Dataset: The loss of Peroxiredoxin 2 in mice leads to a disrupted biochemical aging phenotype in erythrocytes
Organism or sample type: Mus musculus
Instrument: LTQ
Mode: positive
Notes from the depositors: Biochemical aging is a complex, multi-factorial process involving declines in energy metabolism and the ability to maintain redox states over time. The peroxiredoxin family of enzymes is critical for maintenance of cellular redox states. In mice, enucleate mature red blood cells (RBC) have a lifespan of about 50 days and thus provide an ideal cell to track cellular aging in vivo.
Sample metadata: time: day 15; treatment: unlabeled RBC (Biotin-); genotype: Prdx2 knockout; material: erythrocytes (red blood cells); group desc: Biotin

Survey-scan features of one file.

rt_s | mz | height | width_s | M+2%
81 | 399.5 | 1.7e4 | 2 | -
81 | 409.2 | 1.5e4 | 3 | -
81 | 310.9 | 1.4e4 | 2 | -
81 | 244.1 | 1.3e4 | 10 | -
81 | 407.9 | 1.2e4 | 2 | -
81 | 401.6 | 1.1e4 | 3 | -
81 | 336.3 | 1.1e4 | 5 | -
81 | 447.9 | 1.0e4 | 2 | -
81 | 414.5 | 9.1e3 | 2 | -
81 | 547.0 | 9.1e3 | 2 | -
82 | 359.3 | 3.4e4 | 2 | -
82 | 184.1 | 1.7e4 | 21 | -
82 | 347.2 | 1.7e4 | 3 | -
82 | 320.1 | 1.3e4 | 2 | -
82 | 113.2 | 9.7e3 | 22 | -
82 | 171.1 | 2.8e4 | 9 | -
82 | 174.1 | 2.5e4 | 10 | -
83 | 241.2 | 4.0e4 | 7 | -
83 | 208.1 | 1.2e4 | 17 | -
83 | 327.5 | 9.8e3 | 3 | -
83 | 262.1 | 4.5e4 | 2 | -
83 | 388.2 | 3.5e4 | 2 | -
83 | 204.1 | 2.1e4 | 9 | -
84 | 164.0 | 3.1e4 | 9 | -
84 | 238.1 | 4.7e4 | 2 | -
84 | 217.1 | 2.6e4 | 8 | -
84 | 572.2 | 1.6e4 | 2 | -
84 | 482.2 | 1.4e4 | 1 | -
84 | 287.1 | 9.2e3 | 4 | -
85 | 328.2 | 1.4e4 | 3 | -
85 | 233.2 | 1.4e4 | 8 | -
85 | 232.0 | 1.4e4 | 10 | -
85 | 288.1 | 1.1e4 | 6 | -
86 | 366.1 | 1.6e4 | 2 | -
86 | 322.1 | 4.9e4 | 2 | -
86 | 176.1 | 1.8e4 | 7 | -
87 | 223.0 | 2.2e4 | 8 | -
87 | 231.0 | 9.4e3 | 10 | -
87 | 268.1 | 7.2e4 | 2 | -
87 | 131.1 | 1.5e4 | 8 | -
87 | 411.4 | 1.5e4 | 4 | -
88 | 295.2 | 9.0e3 | 6 | -
88 | 166.0 | 3.8e4 | 9 | -
88 | 121.1 | 4.6e4 | 8 | -
89 | 428.0 | 1.3e4 | 8 | -
89 | 173.0 | 2.7e4 | 9 | -
89 | 394.4 | 1.8e4 | 6 | -
89 | 348.1 | 1.5e4 | 2 | -
90 | 350.8 | 9.6e3 | 2 | -
90 | 285.1 | 3.6e4 | 2 | -
90 | 537.0 | 1.2e4 | 2 | -
90 | 283.0 | 1.2e4 | 3 | -
90 | 501.1 | 1.2e4 | 3 | -
90 | 302.9 | 1.0e4 | 2 | -
90 | 525.0 | 9.6e3 | 2 | -
90 | 266.0 | 4.8e4 | 2 | -
90 | 412.8 | 1.8e4 | 2 | -
90 | 335.2 | 1.4e4 | 2 | -
90 | 245.1 | 1.3e4 | 3 | -
90 | 352.1 | 1.2e4 | 2 | -
90 | 366.1 | 1.2e4 | 3 | -
90 | 357.1 | 9.1e3 | 3 | -
91 | 528.9 | 3.9e4 | 3 | 5
91 | 265.2 | 3.0e4 | 3 | -
91 | 267.1 | 1.6e4 | 3 | -
91 | 368.0 | 1.4e4 | 2 | -
91 | 272.1 | 9.0e3 | 22 | -
92 | 336.2 | 1.3e4 | 1 | -
93 | 125.1 | 1.2e4 | 41 | -
94 | 189.0 | 1.4e4 | 20 | -
96 | 394.4 | 1.4e4 | 3 | -
97 | 411.3 | 1.0e4 | 7 | -
97 | 204.1 | 2.4e4 | 20 | -
97 | 313.0 | 1.2e4 | 20 | -
97 | 226.1 | 9.0e3 | 9 | -
98 | 329.8 | 2.3e4 | 6 | -
98 | 221.1 | 9.9e3 | 7 | -
98 | 323.2 | 3.2e4 | 2 | -
98 | 173.0 | 3.0e4 | 20 | -
98 | 645.1 | 2.5e4 | 2 | 20
99 | 187.1 | 4.8e4 | 3 | -
99 | 336.9 | 2.9e4 | 2 | 19
99 | 302.1 | 1.3e4 | 2 | -
100 | 352.1 | 2.0e4 | 2 | -
100 | 476.2 | 1.3e4 | 2 | 6
100 | 231.0 | 1.1e4 | 10 | -
101 | 422.1 | 9.4e3 | 3 | -
102 | 134.1 | 3.4e4 | 4 | -
102 | 351.0 | 1.1e4 | 6 | -
103 | 117.1 | 1.7e4 | 16 | -
103 | 243.1 | 1.2e4 | 4 | -
104 | 240.1 | 2.9e4 | 2 | -
104 | 367.1 | 1.2e4 | 2 | -
104 | 411.6 | 1.1e4 | 8 | -
105 | 267.1 | 2.2e4 | 2 | -
106 | 496.1 | 9.3e3 | 2 | -
107 | 224.0 | 1.7e4 | 20 | -
107 | 250.1 | 9.9e3 | 5 | -
107 | 225.1 | 2.0e4 | 2 | -
108 | 165.0 | 3.0e4 | 43 | -
